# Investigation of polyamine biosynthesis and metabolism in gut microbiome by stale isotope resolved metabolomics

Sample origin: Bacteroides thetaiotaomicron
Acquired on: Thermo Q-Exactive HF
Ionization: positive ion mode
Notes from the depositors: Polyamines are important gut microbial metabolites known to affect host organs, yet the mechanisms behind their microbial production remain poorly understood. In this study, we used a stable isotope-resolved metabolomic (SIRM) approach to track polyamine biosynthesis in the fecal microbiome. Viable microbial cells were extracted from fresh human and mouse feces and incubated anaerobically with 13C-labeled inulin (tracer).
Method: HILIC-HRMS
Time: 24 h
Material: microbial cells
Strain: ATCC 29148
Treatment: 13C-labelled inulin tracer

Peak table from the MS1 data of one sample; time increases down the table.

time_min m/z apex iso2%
0.54 221.1029 6.5e5 -
0.54 164.0928 6.3e5 -
0.54 144.0766 6.1e5 -
0.54 231.1238 6.0e5 -
0.54 128.1069 5.9e5 -
0.54 89.0713 5.9e5 -
0.54 217.1192 5.9e5 -
0.54 229.1191 5.6e5 -
0.54 218.1032 5.6e5 -
0.54 90.0917 5.6e5 -
0.54 245.1396 5.1e5 -
0.57 132.1019 6.8e5 -
0.57 160.1080 2.3e5 -
0.57 147.1127 2.2e5 -
0.58 234.9176 1.0e6 -
0.58 274.9099 3.5e5 -
0.58 194.0846 2.6e5 -
0.59 118.0864 1.8e6 -
0.59 212.0949 8.1e5 -
0.60 318.8998 3.0e5 -
0.61 168.9459 2.1e6 -
0.61 62.9824 2.0e6 -
0.61 64.0164 5.9e5 -
0.61 296.9178 3.8e5 -
0.61 106.9718 2.2e5 -
0.61 252.9280 2.2e5 -
0.71 130.1590 2.4e6 -
0.75 74.0970 1.3e6 -
0.78 411.4304 3.4e5 -
0.79 130.1590 2.7e6 -
0.79 284.1965 5.0e5 -
0.80 114.0915 1.2e6 -
0.82 104.0708 8.2e5 -
0.85 114.0915 1.3e6 -
0.85 381.3834 6.8e5 -
0.85 436.3415 3.4e5 -
0.85 396.3942 4.1e5 -
0.86 59.0611 1.0e6 -
0.86 104.0709 8.8e5 -
0.91 104.0709 9.7e5 -
0.93 59.0611 1.1e6 -
0.93 74.0970 8.4e5 -
0.95 104.0709 9.8e5 -
0.96 59.0611 1.0e6 -
0.99 114.0915 1.4e6 -
1.00 130.1590 2.8e6 -
1.02 118.0864 2.5e6 -
1.02 124.0870 2.8e5 -
1.04 104.0709 1.1e6 -
1.04 59.0611 1.1e6 -
1.04 98.0716 5.4e5 -
1.06 130.1590 2.8e6 -
1.06 114.0915 1.5e6 -
1.07 224.1279 2.7e5 -
1.10 114.0917 1.5e6 -
1.10 385.4052 5.1e5 -
1.12 59.0611 1.0e6 -
1.12 104.0709 1.0e6 -
1.13 107.0705 5.0e5 -
1.14 130.1590 3.0e6 -
1.15 74.0970 7.2e5 -
1.17 130.1590 2.8e6 -
1.17 59.0611 1.0e6 -
1.17 164.1361 4.8e5 -
1.19 104.0709 1.1e6 -
1.19 74.0970 7.1e5 -
1.22 338.3652 2.3e5 -
1.23 130.1590 2.9e6 -
1.25 337.3289 3.0e5 -
1.26 212.0949 2.0e6 -
1.26 340.3477 8.7e5 -
1.26 107.0705 5.4e5 -
1.27 130.1590 3.0e6 -
1.29 59.0611 1.0e6 -
1.30 355.3677 2.0e6 4
1.30 114.0915 1.6e6 -
1.30 104.0709 1.2e6 -
1.30 336.3256 1.1e6 -
1.30 180.1592 8.9e5 -
1.30 310.3099 8.8e5 -
1.30 360.3230 6.6e5 -
1.30 675.6750 3.9e5 -
1.30 89.0714 3.6e5 -
1.34 166.0974 2.3e5 -
1.35 171.1126 8.3e5 -
1.35 131.0814 4.1e5 -
1.35 154.0974 3.8e5 -
1.35 97.0764 3.5e5 -
1.35 124.0870 3.0e5 -
1.35 168.1130 2.6e5 -
1.35 195.1239 2.5e5 -
1.35 115.0868 2.4e5 -
1.36 127.0866 3.1e5 -
1.37 59.0611 1.1e6 -
1.37 111.0919 5.9e5 -
1.37 112.0871 5.2e5 -
1.37 74.0606 3.2e5 -
1.37 108.0559 2.8e5 -
1.38 130.1590 2.9e6 -
1.43 130.1590 3.0e6 -
